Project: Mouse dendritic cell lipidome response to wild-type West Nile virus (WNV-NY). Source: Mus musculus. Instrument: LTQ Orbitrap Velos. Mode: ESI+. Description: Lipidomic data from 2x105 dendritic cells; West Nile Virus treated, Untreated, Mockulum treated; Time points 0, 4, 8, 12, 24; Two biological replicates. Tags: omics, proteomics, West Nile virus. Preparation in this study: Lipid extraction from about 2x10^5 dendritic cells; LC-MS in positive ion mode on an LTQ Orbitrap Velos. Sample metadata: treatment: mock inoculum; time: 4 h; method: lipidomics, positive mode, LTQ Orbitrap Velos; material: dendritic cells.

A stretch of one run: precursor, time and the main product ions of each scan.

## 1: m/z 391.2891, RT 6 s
strong (>30%): 113.0771 148.9668 279.1622
medium (5-30%): 167.0689 261.1028 318.9832 331.4059 347.0442 348.0165 372.9862 373.9308 383.2204
weak (<5%): 305.9638 328.9944 332.1447 346.0743 362.9791 371.0366

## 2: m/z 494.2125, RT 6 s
strong (>30%): 387.1957 433.1572 465.1836
medium (5-30%): 331.1329 369.1851 377.0939 409.1201 494.2101

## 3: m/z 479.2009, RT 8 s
strong (>30%): 369.1854 393.1258 449.1889 479.1998
medium (5-30%): 163.0531 181.0276 313.1224 423.1360

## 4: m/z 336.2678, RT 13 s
strong (>30%): 90.0408 90.0723 97.8744 107.0501 115.0392 128.9544 144.9289 151.0161 163.0164 186.2351 227.0465 248.8875 251.1443 257.0584 304.1001

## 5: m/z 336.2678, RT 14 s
strong (>30%): 264.2552 291.9879 304.2758 317.9226 319.1547
medium (5-30%): 139.8605 248.2220 250.8831 273.1478 277.2233 280.1921 290.2808 291.3298 293.1229 301.2038 305.2569 319.9760 328.2450

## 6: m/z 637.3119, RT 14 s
strong (>30%): 525.1841 581.2474
medium (5-30%): 337.0255 393.0895 637.3109

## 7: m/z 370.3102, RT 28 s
strong (>30%): 334.2377
medium (5-30%): 116.9694 138.9937 195.0375 200.1200 220.1324 328.0828 352.2049 361.9644
weak (<5%): 198.1128 199.1184 316.2271 330.9275

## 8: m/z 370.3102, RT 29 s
strong (>30%): 294.2946 334.3005 352.2048 353.2143
medium (5-30%): 198.1378 220.1423 224.1386 293.0633 307.1270 312.2710 314.2098 325.3065 328.1103 329.0597 332.3538 335.3616 339.2747 354.8809

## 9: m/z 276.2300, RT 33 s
strong (>30%): 259.1502
medium (5-30%): 161.1005 220.0832 241.1150 258.1926
weak (<5%): 175.0972

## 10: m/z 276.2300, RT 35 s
strong (>30%): 259.1926
medium (5-30%): 161.1912 175.0957 220.1003 241.1658 258.2003
weak (<5%): 234.1626

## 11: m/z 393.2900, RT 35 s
strong (>30%): 337.0257
medium (5-30%): 313.1216 376.2620
weak (<5%): 338.0285

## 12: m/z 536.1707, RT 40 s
strong (>30%): 149.0460 281.0533 299.0638 415.0399
medium (5-30%): 167.0568 221.0858 223.0656 341.0189 344.9789 359.0312
weak (<5%): 239.0953

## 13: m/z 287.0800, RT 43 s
strong (>30%): 177.1302 269.2186
medium (5-30%): 189.1076 215.0462 223.0375 225.0400 270.2040
weak (<5%): 229.0066

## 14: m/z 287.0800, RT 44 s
strong (>30%): 177.1127 269.1363
medium (5-30%): 125.1332 187.0905 222.9681 224.9271 227.2072 229.1976 251.1082 270.0947
weak (<5%): 143.1105 181.1560 245.0825 249.2097 258.0793

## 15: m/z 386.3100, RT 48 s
strong (>30%): 276.2570 294.3009 369.1291
medium (5-30%): 198.0037 275.3158 293.2848 300.9812 302.0965 323.2156 327.1175 330.1818 331.1827 341.3679 350.2419 354.3121 368.2037
weak (<5%): 355.4360

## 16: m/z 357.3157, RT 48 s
strong (>30%): 165.0921
medium (5-30%): 109.0295 133.0499 161.0456 172.1336 193.0719 287.0090 330.9223 357.3124

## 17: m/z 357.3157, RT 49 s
strong (>30%): 265.0632 294.2413 301.0946 312.2542
medium (5-30%): 133.0186 161.0333 165.0969 172.1721 193.0528 215.1566 243.0730 245.1559 269.0187 297.1550 311.3656 325.1248 326.3068 340.2866

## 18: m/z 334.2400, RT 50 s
strong (>30%): 194.1634 289.2089 316.2780 317.2769
medium (5-30%): 188.9662 195.1625 215.1702 234.1621 262.2898 271.2430 276.2092 290.0038 290.9469 292.6965 296.3374 302.7715 318.2172 324.9737

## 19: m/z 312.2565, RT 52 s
strong (>30%): 294.1845
medium (5-30%): 267.0970 276.2299 277.1776 280.0498 295.2073
weak (<5%): 130.0596 137.9948

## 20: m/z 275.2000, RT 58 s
strong (>30%): 257.1701
medium (5-30%): 215.1450 219.2269 229.2538 239.2590 258.2680
weak (<5%): 213.1784

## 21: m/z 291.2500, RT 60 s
strong (>30%): 263.2433 273.1591 274.2750 275.1675
medium (5-30%): 133.0467 137.1480 151.0920 175.1289 179.0830 221.2153 228.1610 229.1897 233.2470 235.1222 245.2693 256.1772 259.1959 275.7876

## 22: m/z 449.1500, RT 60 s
strong (>30%): 393.0898
medium (5-30%): 109.0761 260.9947 291.2415 337.0245 449.1480
weak (<5%): 353.0472

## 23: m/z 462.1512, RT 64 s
strong (>30%): 399.2989 433.1884 444.0628 445.1642
medium (5-30%): 293.1917 376.8608 381.2700 402.1280 406.1694 417.3992 418.4224 426.2892 427.3376 430.1831 449.0643 453.4390
weak (<5%): 327.2160 364.3661

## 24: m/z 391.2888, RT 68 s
strong (>30%): 113.1201 148.9730 279.2145
medium (5-30%): 166.9681 261.0351 306.9488 346.1869 359.2507 373.3441 374.1891 375.8576 382.1363
weak (<5%): 328.1920 355.1508

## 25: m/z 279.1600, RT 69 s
strong (>30%): 149.0452 205.0542 243.1754 261.2009 262.1220
medium (5-30%): 131.0541 153.1058 167.0179 173.0774 190.8774 195.2087 217.2127 223.1156 233.2213 244.0655 247.1548 251.2441 270.1677

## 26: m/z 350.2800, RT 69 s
strong (>30%): 234.1139 290.1769 318.1714 336.1819
medium (5-30%): 91.9488 103.9246 176.1090 261.9854 262.1845 273.6998 291.1176 299.9790

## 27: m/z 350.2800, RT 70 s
strong (>30%): 290.2341
medium (5-30%): 149.0431 250.1749 274.9484 291.1908 292.2068 314.1825 318.1865 332.2275 333.2678 336.8377 341.1973
weak (<5%): 176.0674 294.1844 295.0837 308.2675

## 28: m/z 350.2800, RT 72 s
strong (>30%): 290.1762 292.1991 332.3551
medium (5-30%): 169.1046 194.1788 206.0964 222.1419 234.2078 291.1497 293.0688 294.0304 305.1562 308.1099 318.2060 333.0745 350.2817
weak (<5%): 167.0911 210.0784

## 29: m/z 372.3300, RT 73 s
strong (>30%): 187.1220 260.2432 309.2140 327.2179 334.3009 355.3290 356.1374
medium (5-30%): 144.0057 147.0630 235.1420 266.0766 273.1147 310.1949 328.1456 331.0672 357.1752 363.0277 363.7657

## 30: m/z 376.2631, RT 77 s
strong (>30%): 293.1958 294.2183 302.1273 320.1281 331.1719 358.2427 359.1093
medium (5-30%): 265.0958 271.3087 292.2188 313.2290 314.8897 319.1907 321.0951 322.0114 344.2640 345.1854 368.2871
